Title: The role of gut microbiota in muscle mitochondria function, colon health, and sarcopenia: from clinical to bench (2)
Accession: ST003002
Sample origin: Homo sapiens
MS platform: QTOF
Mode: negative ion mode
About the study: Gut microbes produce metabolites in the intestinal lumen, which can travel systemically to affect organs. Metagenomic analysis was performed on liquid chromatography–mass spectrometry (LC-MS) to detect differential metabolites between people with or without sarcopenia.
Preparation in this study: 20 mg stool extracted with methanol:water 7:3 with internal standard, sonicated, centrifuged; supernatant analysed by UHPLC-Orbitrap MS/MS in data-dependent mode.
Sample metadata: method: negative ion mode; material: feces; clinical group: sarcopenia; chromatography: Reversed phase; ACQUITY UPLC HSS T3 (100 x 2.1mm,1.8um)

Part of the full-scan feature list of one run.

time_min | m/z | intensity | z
3.48 | 273.117 | 4.5e2 | -
3.48 | 119.948 | 2.7e2 | -
3.49 | 337.038 | 1.1e3 | -
3.49 | 247.119 | 8.9e2 | -
3.49 | 245.895 | 3.7e2 | -
3.51 | 373.176 | 8.7e2 | -
3.51 | 171.066 | 6.0e2 | -
3.51 | 561.311 | 4.6e2 | -
3.51 | 203.129 | 4.3e2 | -
3.52 | 128.051 | 4.9e2 | -
3.52 | 405.962 | 4.0e2 | -
3.53 | 144.045 | 1.3e3 | -
3.53 | 131.038 | 1.1e3 | -
3.53 | 367.988 | 5.9e2 | -
3.53 | 265.105 | 5.4e2 | -
3.53 | 310.000 | 5.3e2 | -
3.53 | 358.197 | 4.4e2 | -
3.53 | 239.093 | 3.6e2 | -
3.53 | 369.986 | 3.2e2 | -
3.53 | 350.892 | 7.3e2 | -
3.53 | 116.051 | 4.5e2 | -
3.53 | 369.165 | 3.6e2 | -
3.54 | 232.059 | 4.9e2 | -
3.54 | 983.990 | 3.1e2 | -
3.54 | 258.819 | 3.0e2 | -
3.55 | 225.113 | 6.1e2 | -
3.56 | 215.092 | 6.9e2 | -
3.56 | 229.144 | 6.6e2 | -
3.56 | 285.100 | 4.5e2 | -
3.56 | 229.108 | 4.4e2 | -
3.57 | 287.925 | 7.2e2 | -
3.57 | 214.879 | 3.3e2 | -
3.57 | 181.839 | 2.7e2 | -
3.58 | 285.928 | 1.2e3 | -
3.58 | 283.931 | 8.6e2 | -
3.58 | 141.056 | 6.0e2 | -
3.58 | 279.016 | 4.7e2 | -
3.58 | 198.046 | 4.7e2 | -
3.58 | 1036.992 | 3.6e2 | -
3.58 | 319.907 | 1.1e3 | -
